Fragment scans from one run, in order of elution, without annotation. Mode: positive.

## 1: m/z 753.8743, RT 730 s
<mass>281.1652 313.2663 314.2738 395.3618 400.2554 401.2831 421.2896 439.2267 474.3748 476.3329 495.2995 497.3084 498.3087 591.5159 629.6171 654.3867 683.4855 689.6279 709.3777 710.3856 711.3735 713.4363 750.4315 750.5996 750.6526 751.5372 751.7862 752.2729</mass>
<ab>21 34 18 21 20 22 20 20 18 20 24 100 36 19 20 18 27 24 39 25 19 21 18 20 19 57 18 18</ab>

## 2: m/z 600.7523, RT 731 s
<mass>142.9360 211.0596 226.9491 259.2447 267.9609 284.2734 298.9208 299.2374 313.3208 329.2506 341.3582 349.2451 404.8466 405.2831 418.3499 447.1566 478.1441 518.3235 532.4612 535.5618 584.5001 596.5018 597.3850 597.4915 597.6302 597.7025 598.3932 598.5073</mass>
<ab>30 25 40 28 25 32 25 25 36 28 32 37 32 32 32 30 25 29 25 25 36 48 27 87 30 25 27 100</ab>

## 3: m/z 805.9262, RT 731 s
<mass>146.1180 158.9662 216.1284 226.2220 226.9497 227.9548 234.1039 332.1781 361.2613 421.2569 449.2967 473.9285 483.2905 497.3149 510.3495 523.3236 524.6306 537.4791 551.3237 600.4980 601.4786 737.2216 739.5768 760.6728 801.5958 802.5513 803.2504 803.5604</mass>
<ab>83 29 26 28 83 48 27 27 33 26 26 26 37 30 27 100 25 30 27 33 39 28 42 29 36 66 33 34</ab>

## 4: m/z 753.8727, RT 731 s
<mass>183.0631 203.0486 211.2131 265.1900 310.3331 313.2726 314.2845 335.2584 378.3695 495.3258 495.5571 497.3105 498.3043 550.4839 553.3682 591.4968 622.5330 678.5565 683.4745 688.5399 706.4230 709.3805 710.3845 749.5993 749.6664 750.5230 751.5369 751.6115</mass>
<ab>12 11 12 12 12 19 13 17 12 13 13 100 30 19 12 12 13 12 40 14 12 21 20 18 12 41 75 15</ab>

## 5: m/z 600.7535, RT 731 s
<mass>120.0727 142.9338 183.0604 191.1851 226.9502 252.1528 259.2002 271.0221 284.2671 292.1141 299.2757 308.2893 320.3148 334.2672 339.2480 344.2508 348.2494 477.1098 516.9752 547.5325 563.4449 580.3615 581.7957 597.4912 598.3116 598.3947 598.4844 598.8832</mass>
<ab>28 30 34 38 35 28 28 31 54 34 28 30 30 30 29 36 28 34 28 32 28 30 29 100 32 30 49 32</ab>

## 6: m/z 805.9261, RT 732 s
<mass>125.9294 146.1129 158.9660 185.0419 226.9499 257.0934 289.1526 305.2502 340.2970 349.2307 389.1868 409.2915 409.3318 430.9139 463.2983 523.3222 524.3233 613.2637 614.0623 643.5162 702.1508 737.5143 738.5417 802.5493 802.5885 803.4829 803.5770 803.6533</mass>
<ab>16 18 34 20 46 18 19 18 22 25 16 17 17 29 17 100 29 18 16 25 17 46 25 30 30 18 35 22</ab>

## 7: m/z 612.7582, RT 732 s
<mass>115.0886 122.0915 173.0773 202.1849 204.0623 217.2007 256.2358 283.2615 312.2183 317.2098 329.2872 343.1330 387.2891 390.3339 522.3004 546.3365 565.6008 566.4624 566.5618 575.4249 577.3740 591.4345 609.4556 609.5049 609.6865 609.7454 610.0649 610.4465</mass>
<ab>39 45 35 38 38 34 42 38 35 45 35 33 33 75 33 52 39 50 36 36 46 47 42 53 58 53 35 100</ab>

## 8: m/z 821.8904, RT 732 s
<mass>184.1092 193.0827 226.9496 241.1777 255.0809 299.0795 327.1603 371.3285 466.3872 467.3503 495.2958 497.3135 498.3163 538.3060 591.4966 613.4855 683.4901 689.6316 753.5485 754.5538 754.6722 755.5457 756.5745 775.5171 809.5886 818.5638 819.4758 819.5886</mass>
<ab>8 7 15 8 7 9 8 8 10 7 8 23 8 8 7 8 10 8 100 45 7 8 11 9 8 10 8 17</ab>

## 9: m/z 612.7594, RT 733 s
<mass>115.9955 152.0433 226.9472 257.2338 259.2227 282.2845 282.3079 297.0320 297.7080 319.1158 342.2343 359.2224 420.1556 431.7199 455.8206 458.4158 497.4327 519.2263 576.8817 609.4481 609.6813 610.0963 610.4213 610.4655 610.5828 610.6518 610.6991 610.8958</mass>
<ab>62 52 49 46 49 52 62 45 46 43 54 48 48 48 48 54 43 47 58 66 59 67 90 70 46 63 48 100</ab>

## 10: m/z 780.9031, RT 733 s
<mass>127.0362 239.2345 240.2379 497.3054 498.3119 499.3131 519.3004 520.2948 521.2983 776.5359 777.5422 778.5453 778.6474</mass>
<ab>4 3 4 16 9 9 6 5 8 34 100 33 4</ab>

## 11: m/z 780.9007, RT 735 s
<mass>314.2784 497.3081 498.3118 499.3179 519.2996 520.2958 521.3058 776.5377 777.5420 778.5443</mass>
<ab>4 11 12 8 3 7 6 33 100 34</ab>

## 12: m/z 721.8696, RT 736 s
<mass>111.0999 145.0998 198.2460 297.2484 360.2342 409.3804 414.2058 424.2773 436.2552 453.5170 453.9196 457.3729 469.2785 476.9059 480.3363 528.4719 585.8252 609.4463 639.5033 641.4770 685.4407 717.6217 718.4100 718.5991 718.8229 719.4957 719.5440 719.6080</mass>
<ab>45 44 52 45 42 42 44 46 54 45 45 47 52 52 43 43 43 43 46 45 95 43 45 52 99 59 100 96</ab>

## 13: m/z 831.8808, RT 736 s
<mass>158.9686 171.0285 184.0715 201.0690 236.1549 243.0512 259.1268 264.1038 278.1178 364.1917 371.3083 389.1871 403.3235 419.2794 439.5050 487.4141 529.3918 555.3156 557.3312 573.3433 575.2924 576.2897 577.2837 617.4847 629.5037 776.5474 828.6425 829.6057</mass>
<ab>82 69 65 71 64 73 60 69 87 79 74 56 91 61 55 66 58 66 74 92 87 86 56 78 56 68 100 71</ab>

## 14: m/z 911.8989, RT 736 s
<mass>225.1195 234.1288 274.1532 387.2268 421.2619 465.3483 494.5715 497.3119 506.2860 519.2990 541.3439 550.2743 614.4820 629.0894 637.2682 651.4036 657.2367 774.5314 775.5366 776.5411 777.5395 778.5895 779.5468 797.5071 893.4457 909.0970 909.6651 909.8111</mass>
<ab>4 5 4 4 4 4 4 15 5 4 4 5 4 5 6 4 4 5 100 62 12 6 6 6 5 4 10 5</ab>

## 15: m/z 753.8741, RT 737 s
<mass>231.0857 239.2383 243.0832 313.2726 314.2729 475.3273 497.3083 498.3128 499.3165 573.4932 591.4983 750.5238 750.5967 751.5326 751.6196</mass>
<ab>10 8 4 29 7 4 100 26 7 5 4 4 4 42 4</ab>

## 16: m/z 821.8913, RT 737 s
<mass>105.0656 195.0977 275.1483 295.1550 355.0738 412.2912 438.4927 475.3288 497.3054 498.3074 524.2839 536.3274 548.4909 563.4153 583.2736 738.2563 751.5345 753.5490 754.5523 755.5486 756.5514 772.6058 775.5149 775.8837 787.6786 818.5836 819.5883 819.6295</mass>
<ab>4 4 4 4 4 4 4 4 25 7 5 5 5 4 4 4 5 100 43 18 5 4 8 4 4 12 12 8</ab>

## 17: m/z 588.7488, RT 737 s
<mass>96.0759 101.0599 109.1076 151.9032 160.1193 177.1610 178.1689 180.1852 211.0970 233.2338 243.2163 261.2220 285.0588 288.2560 294.0996 313.2727 314.2817 315.2820 316.1963 335.2570 374.3039 487.3731 525.2366 555.4894 572.5089 573.4924 586.4780 586.5385</mass>
<ab>13 12 13 14 12 14 17 14 12 13 22 31 13 14 14 100 24 14 14 65 13 14 14 20 24 17 27 13</ab>

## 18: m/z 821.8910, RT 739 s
<mass>127.1422 143.0333 151.1633 239.2341 243.1526 301.2066 371.3298 497.3086 519.2891 535.3250 536.3279 538.3028 563.3865 647.6179 751.5231 753.5502 753.6498 754.5502 755.5629 756.5547 775.5366 776.5305 817.5319 817.5861 818.5856 818.6558 819.5815 819.6547</mass>
<ab>3 4 3 3 3 5 4 27 4 5 4 3 3 3 5 100 5 36 12 6 8 4 3 4 6 3 8 4</ab>

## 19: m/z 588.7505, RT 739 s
<mass>109.1013 145.1017 165.1001 173.1239 177.1662 194.0927 203.1843 233.2245 243.2154 249.1372 252.2310 259.2122 271.0475 285.2568 313.2704 334.2462 457.0860 459.2028 469.3557 553.3759 568.5369 570.4031 573.4696 585.4851 585.8807 586.3721 586.5216 586.8541</mass>
<ab>31 43 40 29 41 29 46 31 34 33 28 58 29 31 100 29 37 33 29 34 44 34 29 44 40 35 42 42</ab>

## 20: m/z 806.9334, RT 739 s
<mass>107.0842 146.1159 175.1089 185.0440 285.1459 287.1622 291.1991 339.2864 437.2723 453.3627 491.3828 497.3099 498.3206 499.3137 502.3383 509.3377 523.3328 529.4080 545.3215 546.3007 555.3906 700.3466 737.5134 785.4843 802.5514 803.5564 804.5592 804.6566</mass>
<ab>7 19 9 16 7 8 7 16 10 10 9 13 18 11 12 9 15 10 15 11 9 8 11 8 43 100 34 8</ab>

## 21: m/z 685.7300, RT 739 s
<mass>131.0626 143.1142 173.0768 229.1371 252.1236 279.1165 315.1460 349.2110 355.2197 446.2727 463.3012 496.2912 520.6039 546.9634 580.5706 580.8823 602.5909 620.4441 620.5071 621.3898 656.3621 656.5916 662.5195 681.9070 682.5255 682.5695 683.4354 683.5040</mass>
<ab>18 24 22 24 18 25 20 19 18 22 21 22 20 26 21 20 23 21 21 19 19 21 28 19 28 55 100 94</ab>

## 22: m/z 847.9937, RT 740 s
<mass>187.1230 231.0842 232.0891 313.2640 333.2153 351.2737 437.3633 497.3064 498.3112 571.3390 595.3486 616.1966 636.7505 637.5464 639.5604 642.4068 775.5267 776.5305 777.5374 778.5743 779.5623 780.5673 783.6167 843.5655 843.7103 844.6180 844.7114 845.6550</mass>
<ab>10 34 9 9 11 9 10 22 16 16 10 10 11 13 15 11 14 36 18 11 100 54 9 11 20 16 18 47</ab>

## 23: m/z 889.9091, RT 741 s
<mass>226.9492 287.2394 331.1698 418.2755 445.2428 458.2561 475.3187 497.3060 531.2445 536.2484 549.2501 559.2355 591.2623 592.2609 609.2710 752.8784 753.5480 753.6685 754.5494 755.5549 768.1969 769.2001 801.5372 885.6779 885.7614 886.6820 887.5603 887.6551</mass>
<ab>5 7 5 6 5 5 8 25 13 5 5 6 15 12 16 5 100 5 70 19 5 6 6 8 6 10 14 9</ab>

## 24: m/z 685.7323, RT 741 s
<mass>665.5842 683.5624 683.6325 683.6743</mass>
<ab>61 100 90 79</ab>

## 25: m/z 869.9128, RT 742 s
<mass>226.9920 228.9902 258.3163 259.1271 265.1869 299.1181 317.2646 373.3347 497.4022 498.3978 545.4103 585.5087 586.6408 617.5285 761.6594 780.7086 801.7009 802.7020 803.7015 804.7048 805.7344 806.7382 823.6771 867.2532 867.7416 867.8132 867.8682 867.9600</mass>
<ab>6 6 8 7 7 7 7 7 17 6 13 6 7 7 6 11 100 78 21 10 10 7 13 7 9 16 6 8</ab>

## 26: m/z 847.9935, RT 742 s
<mass>229.1093 231.1274 412.2629 497.4074 497.5419 498.3977 579.3612 587.4991 637.6713 638.6779 639.6953 709.6538 776.6833 776.7878 777.6837 779.7115 780.7094 781.7171 782.7215 801.6877 802.6970 843.7979 843.8651 844.6667 844.7304 844.8646 845.7200 845.8046</mass>
<ab>11 13 6 17 6 8 6 6 19 9 8 9 9 7 15 100 47 29 11 12 7 7 10 12 9 11 10 20</ab>

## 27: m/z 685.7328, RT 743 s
<mass>685.5649</mass>
<ab>100</ab>

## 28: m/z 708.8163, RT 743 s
<mass>383.2180 419.8412 439.2860 439.4833 440.2849 495.3579 496.3600 497.3655 498.4389 551.4290 552.4364 552.4919 553.4363 607.5057 608.5126 662.5511 663.5771 664.5822 665.5834 666.5974 671.4381 705.5914 705.6374 705.6823 705.9553 706.5866 706.6516 706.7213</mass>
<ab>8 3 17 4 8 99 50 13 3 52 17 4 5 12 10 3 100 41 14 5 5 4 5 5 4 4 4 4</ab>

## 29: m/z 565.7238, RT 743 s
<mass>107.1084 158.9930 226.9937 249.9571 250.2939 252.1897 264.3200 266.0172 272.2133 286.7304 294.9863 330.9134 362.9926 401.2778 430.9946 432.0018 483.1805 520.3652 520.6799 532.4647 547.6118 548.6023 551.5931 552.6135 562.6242 562.6964 563.4757 563.5612</mass>
<ab>38 33 100 31 28 35 39 27 45 36 28 29 42 34 29 33 33 40 30 34 31 29 95 49 35 46 31 42</ab>

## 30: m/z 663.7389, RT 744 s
<mass>141.0269 158.9618 224.2176 363.1747 374.2107 377.3699 383.1387 416.4583 439.1980 440.2059 440.2811 441.2127 463.2577 490.3241 495.2638 496.2695 551.3275 577.9119 600.4919 607.3915 608.3941 609.3917 621.4286 660.5850 661.3552 661.4515 661.5400 661.6840</mass>
<ab>12 11 14 12 10 12 26 13 43 18 15 15 12 10 100 29 17 13 17 73 20 10 11 17 10 36 12 11</ab>

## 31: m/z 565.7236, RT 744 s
<mass>158.9633 191.8975 240.2770 270.2614 282.3185 294.9287 308.2495 313.2606 313.2869 338.3381 343.2863 345.3245 362.9201 430.9091 433.0875 464.5164 498.9094 530.4854 546.4948 546.5366 551.5651 562.8671 563.3621 563.3951 563.4471 563.4869 563.5949 563.8439</mass>
<ab>53 35 38 38 38 57 37 66 44 39 40 34 46 100 38 38 69 65 34 44 35 34 34 38 65 56 66 39</ab>

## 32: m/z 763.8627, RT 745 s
<mass>135.1209 158.9603 173.1525 313.2741 349.2440 396.3108 434.6667 495.2654 496.2797 497.3096 498.3148 500.3937 501.4021 502.4029 507.2913 508.3083 552.3160 631.1240 664.4548 676.5283 685.4348 686.4306 693.5744 726.3895 760.4414 760.5723 761.5602 761.6165</mass>
<ab>13 14 13 27 14 13 14 17 17 100 20 45 14 21 22 14 20 14 14 13 18 19 18 18 13 17 63 26</ab>

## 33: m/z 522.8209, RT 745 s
<mass>97.1103 162.9438 173.1158 244.0778 270.3143 391.2369 439.1378 479.4010 482.2415 491.3734 492.6003 519.3896 519.4234 520.5829 521.3117</mass>
<ab>65 62 56 65 62 64 56 88 68 100 55 50 67 52 61</ab>

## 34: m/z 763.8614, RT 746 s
<mass>99.0944 102.1249 147.0694 227.9517 237.2169 239.2409 241.0671 257.2655 294.9299 348.2532 411.1291 423.3305 490.8770 497.3012 498.3113 501.3934 507.2909 508.2906 530.4630 551.3599 663.4564 674.5493 683.4269 686.5516 735.8752 760.6025 760.8272 761.5616</mass>
<ab>22 18 18 19 16 37 18 20 16 19 16 18 16 100 24 28 31 26 18 17 24 22 17 16 17 37 20 48</ab>

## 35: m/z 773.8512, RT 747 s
<mass>108.0825 125.1358 158.9629 185.0460 226.9505 226.9715 231.0850 239.2400 313.2723 339.2895 396.9273 430.9136 459.3199 491.2920 497.3092 498.3112 515.8951 517.2786 519.2921 523.3361 566.8891 568.9760 577.5159 595.5304 710.6559 727.5979 770.6561 771.4959</mass>
<ab>23 10 13 12 31 11 10 13 19 14 10 13 10 11 100 26 10 28 18 17 14 10 11 12 10 12 11 26</ab>

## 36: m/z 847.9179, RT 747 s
<mass>181.1407 187.0925 189.0863 189.1351 231.0843 242.9272 313.2802 475.3360 497.3095 498.3179 523.3254 524.3248 621.9481 645.5259 648.6490 776.5463 777.5464 779.5675 780.5735 781.5673 781.6691 782.5849 801.5568 843.6296 844.5294 844.6992 845.5928 845.6637</mass>
<ab>5 5 5 8 8 5 5 6 18 11 9 7 5 5 5 14 9 100 45 16 5 6 9 6 8 10 9 7</ab>

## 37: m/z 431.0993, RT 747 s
<mass>156.9829 158.9636 160.9695 162.0088 165.0905 184.8905 226.9525 227.9523 294.9432 362.2009 362.9511 372.0872 383.1809 393.0714 428.7816 429.1666 429.3246</mass>
<ab>5 12 6 5 8 7 100 5 6 8 5 5 6 7 6 14 9</ab>

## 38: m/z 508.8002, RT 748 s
<mass>143.1030 254.1445 254.3031 285.2995 304.9030 312.3348 316.7921 362.2539 371.1614 372.1755 382.1883 413.2346 429.3092 438.2363 439.5032 441.1275 442.2943 450.4771 492.5634 493.3454 493.4692 495.1016 506.5387</mass>
<ab>75 71 64 93 69 86 87 64 82 93 65 73 73 47 71 64 89 82 73 73 100 69 60</ab>

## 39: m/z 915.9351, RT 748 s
<mass>158.9612 214.8992 226.9462 250.1569 252.1278 253.1032 257.1021 291.2377 313.2709 362.9208 497.3121 498.8900 542.7943 564.2488 587.4304 597.2858 685.4420 725.5383 776.5221 777.5504 779.5682 780.5709 781.5793 817.5299 881.1707 912.5486 912.6378 913.6982</mass>
<ab>8 9 15 17 9 9 20 9 14 8 11 9 9 10 8 8 8 10 8 9 100 28 13 8 9 11 9 10</ab>

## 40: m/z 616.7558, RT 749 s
<mass>109.1036 159.1139 162.0946 226.9560 253.0380 271.8939 275.1783 309.3205 340.2930 345.9250 362.2567 363.2780 367.0598 421.3674 432.3605 475.1424 549.0836 550.1472 573.3641 583.4329 589.5095 600.4838 600.6301 613.3409 613.5311 614.4598 614.5123 614.8755</mass>
<ab>47 47 48 47 43 43 43 41 45 43 100 51 41 45 40 40 42 41 39 48 39 49 46 70 63 79 70 40</ab>

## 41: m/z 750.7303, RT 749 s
<mass>240.2421 243.0818 275.1288 419.2460 447.1526 483.2899 497.3089 498.3039 551.5035 631.4112 653.3203 658.8536 685.4374 686.4552 693.3453 694.3485 695.3521 709.2773 709.3817 709.5514 710.3846 711.3814 712.3842 747.5634 747.8476 748.6079</mass>
<ab>3 5 5 3 3 3 6 7 3 4 3 3 8 3 4 3 4 5 100 4 53 51 28 4 10 4</ab>

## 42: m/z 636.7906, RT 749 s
<mass>123.1159 158.9625 160.0817 226.9527 227.9403 243.1872 264.2735 271.1594 282.3156 297.2135 331.8701 361.2010 362.9271 364.9243 385.1241 387.2731 430.9149 432.9087 494.2596 496.4607 498.9052 588.5436 595.5204 633.5095 633.5416 634.4293 634.5256 634.5674</mass>
<ab>19 84 16 98 15 16 20 18 16 16 16 16 100 16 21 17 66 16 16 16 17 17 18 25 20 22 29 19</ab>

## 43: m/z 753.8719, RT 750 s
<mass>173.1172 290.3351 388.6836 391.2971 419.3176 473.2390 497.3992 498.4076 533.4686 685.5622 687.5648 693.4752 695.4736 696.4761 709.5109 709.6838 710.1832 710.3600 710.5099 711.3664 711.5098 712.5132 713.5104 749.6483 750.6568 750.7495 750.8041 751.6706</mass>
<ab>5 7 6 5 5 5 18 10 6 17 8 13 8 9 100 5 5 5 51 5 83 45 10 5 15 6 6 77</ab>

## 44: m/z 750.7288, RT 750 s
<mass>127.0599 290.3355 497.3978 498.4083 685.5613 693.4688 695.4812 696.4666 709.5084 710.5143 711.5104 712.5077 713.5098 746.9667 747.7181 748.0428 750.7383</mass>
<ab>3 6 9 6 5 8 4 4 100 37 56 21 6 4 4 4 5</ab>

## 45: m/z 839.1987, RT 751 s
<mass>155.1339 158.9951 159.1150 183.0932 226.9918 227.9965 292.2475 299.1216 321.2349 333.3056 430.9935 432.0107 494.6852 519.3829 566.8152 566.9957 586.5659 702.9910 752.7104 773.6647 774.6560 774.7220 775.6734 775.7392 776.6929 796.6685 797.6721 835.7475</mass>
<ab>10 19 11 9 100 9 12 11 10 11 17 9 9 13 11 15 14 26 9 33 16 18 24 11 11 9 15 13</ab>

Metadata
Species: Cyanobacteria
Mass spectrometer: maXis
Study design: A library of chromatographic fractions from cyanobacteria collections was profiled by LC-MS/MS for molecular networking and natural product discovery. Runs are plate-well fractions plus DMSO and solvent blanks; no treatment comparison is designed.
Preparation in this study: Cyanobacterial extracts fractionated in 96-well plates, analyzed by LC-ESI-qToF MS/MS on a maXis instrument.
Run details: method: LC-ESI-qToF MS/MS, maXis
Data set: Cyanobacteria
Repository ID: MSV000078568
